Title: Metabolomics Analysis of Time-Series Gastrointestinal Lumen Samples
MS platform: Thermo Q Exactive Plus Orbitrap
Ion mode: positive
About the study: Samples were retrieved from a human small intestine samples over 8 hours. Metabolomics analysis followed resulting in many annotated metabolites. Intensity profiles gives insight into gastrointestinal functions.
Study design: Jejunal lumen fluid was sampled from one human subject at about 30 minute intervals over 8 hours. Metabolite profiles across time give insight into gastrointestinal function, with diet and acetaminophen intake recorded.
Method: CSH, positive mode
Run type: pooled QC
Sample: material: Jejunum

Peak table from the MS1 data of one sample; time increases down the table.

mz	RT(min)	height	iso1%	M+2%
179.897	5.14	1.2e5	-	-
808.065	5.15	3.5e5	148	-
850.550	5.15	2.6e5	-	-
131.163	5.16	6.3e5	-	-
623.389	5.16	2.1e5	-	-
755.550	5.16	4.3e5	-	-
816.626	5.16	2.7e5	29	-
304.175	5.16	1.8e5	-	-
876.052	5.16	1.5e5	161	-
870.536	5.16	1.4e5	-	-
766.554	5.16	1.3e5	-	-
536.506	5.16	1.3e5	-	-
802.550	5.17	1.7e5	-	-
875.552	5.18	3.5e5	67	-
803.549	5.18	1.7e5	-	-
841.558	5.18	1.3e5	59	-
806.571	5.19	8.6e5	-	-
786.595	5.19	7.5e5	-	-
413.379	5.19	3.6e5	-	-
965.622	5.19	2.1e5	48	-
943.541	5.19	1.9e5	-	-
449.339	5.19	2.7e5	32	-
960.665	5.19	1.3e5	72	-
720.557	5.20	2.2e5	47	-
874.558	5.20	1.9e5	-	-
158.035	5.22	1.3e5	-	-
139.124	5.23	6.1e5	-	-
214.029	5.23	2.9e5	-	-
196.181	5.23	1.7e5	-	-
151.097	5.24	2.0e5	-	-
214.116	5.24	1.4e5	-	-
694.499	5.25	3.2e5	57	-
708.514	5.25	2.9e5	51	-
652.452	5.25	2.5e5	59	-
586.441	5.25	2.1e5	41	-
687.562	5.25	1.7e5	54	-
196.182	5.25	1.6e5	-	-
213.233	5.25	1.3e5	-	-
214.071	5.26	3.2e5	-	-
607.393	5.26	2.3e5	51	-
631.499	5.26	1.9e5	48	-
673.546	5.26	1.8e5	-	-
214.063	5.26	1.5e5	-	-
629.376	5.26	1.3e5	-	-
220.052	5.26	1.3e5	-	-
424.898	5.26	1.6e5	-	-
509.506	5.26	1.5e5	-	-
796.589	5.27	1.3e5	-	-
214.036	5.28	5.6e5	-	-
808.589	5.28	3.0e5	-	-
640.590	5.28	1.5e5	-	-
806.571	5.29	6.9e5	-	-
746.573	5.29	6.7e5	-	-
768.554	5.29	1.3e5	-	-
874.559	5.29	2.7e5	-	-
214.113	5.29	2.0e5	-	-
787.598	5.31	2.3e5	-	-
747.576	5.32	2.8e5	-	-
172.207	5.32	2.0e5	-	-
547.402	5.32	1.3e5	-	-
430.382	5.32	5.4e5	46	-
445.369	5.32	1.5e5	-	-
214.030	5.33	6.1e5	-	-
214.071	5.33	2.8e5	-	-
452.364	5.34	1.3e5	-	-
258.151	5.35	1.3e5	-	-
318.242	5.35	2.3e5	-	-
239.226	5.36	1.5e5	-	-
546.488	5.36	1.4e5	-	-
214.033	5.37	6.8e5	-	-
213.229	5.37	1.5e5	-	-
429.242	5.38	6.0e5	27	-
608.879	5.38	1.6e5	-	-
524.506	5.38	1.5e5	-	-
139.123	5.38	6.0e5	-	-
220.935	5.38	2.4e5	-	-
196.181	5.38	1.9e5	-	-
336.252	5.38	1.6e5	-	-
488.874	5.38	1.6e5	-	-
198.196	5.39	1.4e5	-	-
135.102	5.40	6.4e5	-	-
420.887	5.40	2.8e5	-	-
214.149	5.41	7.1e5	-	-
430.915	5.41	4.9e5	-	-
214.117	5.41	1.3e5	-	-
278.894	5.42	1.6e5	-	-
196.160	5.42	1.6e5	-	-
493.410	5.42	8.9e5	-	-
810.604	5.42	6.9e5	-	-
352.899	5.42	2.7e5	-	-
766.583	5.42	2.2e5	-	-
576.499	5.42	1.6e5	-	-
554.516	5.42	1.6e5	-	-
604.532	5.42	1.3e5	-	-
661.483	5.42	1.2e5	-	-
216.924	5.43	4.5e5	-	-
744.602	5.43	4.5e5	43	27
214.151	5.43	3.9e5	-	-
605.554	5.43	3.6e5	-	-
279.233	5.43	3.3e5	-	-
